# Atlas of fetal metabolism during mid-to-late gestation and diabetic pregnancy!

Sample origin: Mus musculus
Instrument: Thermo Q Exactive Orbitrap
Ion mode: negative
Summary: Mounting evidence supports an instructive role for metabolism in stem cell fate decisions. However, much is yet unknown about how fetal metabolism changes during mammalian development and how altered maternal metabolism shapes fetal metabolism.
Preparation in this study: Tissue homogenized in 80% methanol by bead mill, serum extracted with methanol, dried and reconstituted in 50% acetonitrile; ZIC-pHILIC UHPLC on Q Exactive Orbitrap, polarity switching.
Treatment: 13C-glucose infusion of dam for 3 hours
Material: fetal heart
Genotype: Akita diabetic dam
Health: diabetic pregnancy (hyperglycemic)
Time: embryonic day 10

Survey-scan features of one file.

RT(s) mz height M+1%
250 182.8992 6.0e4 -
250 294.0417 5.0e4 -
250 147.0441 5.0e4 -
250 261.0217 4.9e4 -
250 103.0118 4.5e4 -
250 103.0670 4.3e4 -
250 164.0933 3.9e4 -
250 300.1450 3.1e4 -
250 182.9766 2.9e4 -
250 450.1272 2.8e4 -
250 103.0451 2.4e4 -
250 323.0009 2.4e4 -
250 297.0048 2.3e4 -
250 271.0395 1.8e4 -
250 203.0319 1.7e4 -
250 112.0221 1.5e4 -
254 239.0396 3.1e5 -
254 182.9880 1.3e5 -
254 182.9555 1.1e5 -
254 71.0126 1.1e5 -
254 133.0494 1.0e5 -
254 103.0281 9.5e4 -
254 279.1255 7.4e4 -
254 103.0425 5.9e4 -
254 300.1241 5.6e4 -
254 377.1420 4.7e4 -
254 198.0148 4.5e4 -
254 182.9990 3.9e4 -
254 162.0762 3.4e4 -
254 263.0940 3.0e4 -
254 198.0235 2.9e4 -
254 285.0802 2.5e4 -
254 225.0973 2.3e4 -
254 421.1681 2.2e4 -
254 259.1549 2.1e4 -
254 301.1403 1.8e4 -
254 411.0893 1.8e4 -
257 89.0447 1.6e5 -
257 150.0219 5.8e4 -
257 350.1090 4.7e4 -
257 199.0275 4.4e4 -
257 571.1586 4.1e4 -
257 503.2175 3.4e4 -
257 200.0604 3.1e4 -
257 125.0232 3.1e4 -
257 236.0932 3.0e4 -
257 305.0875 2.8e4 -
257 174.0399 2.7e4 -
257 166.0651 2.2e4 -
257 185.1174 1.8e4 -
260 221.0117 2.4e5 22
260 233.0834 1.9e5 16
260 89.0287 1.8e5 -
260 92.0430 1.3e5 -
260 201.0569 1.0e5 -
260 137.0249 9.0e4 -
260 317.0169 8.2e4 -
260 103.0509 8.1e4 -
260 382.0531 7.6e4 -
260 238.0434 7.2e4 -
260 180.0329 6.7e4 -
260 94.0373 5.9e4 -
260 224.0219 5.8e4 -
260 232.0869 5.2e4 -
260 135.0819 4.4e4 -
260 183.0420 4.0e4 -
260 139.0059 4.0e4 -
260 166.0783 3.5e4 -
260 177.0216 3.5e4 -
260 173.9567 2.8e4 -
260 158.0449 2.7e4 -
260 188.0604 2.6e4 -
260 230.9858 2.6e4 -
260 92.0384 2.4e4 -
260 201.0513 2.1e4 -
263 190.0511 3.6e5 12
263 186.0447 3.5e5 14
263 89.0350 3.3e5 9
263 89.0177 1.8e5 -
263 181.0263 1.4e5 -
263 164.0343 1.0e5 -
263 178.0248 8.6e4 -
263 238.1273 8.1e4 -
263 189.0560 8.0e4 -
263 213.1127 6.7e4 -
263 328.0452 5.7e4 -
263 154.9462 5.1e4 -
263 90.0236 4.5e4 -
263 184.0066 4.5e4 -
263 287.9897 4.4e4 -
263 178.0535 3.8e4 -
263 197.0311 3.7e4 -
263 359.1245 2.9e4 -
263 120.0443 2.7e4 -
263 205.0704 2.5e4 -
263 147.0481 2.5e4 -
263 138.0298 2.3e4 -
263 168.0575 2.2e4 -
263 132.9283 2.1e4 -
266 170.9960 2.3e5 -
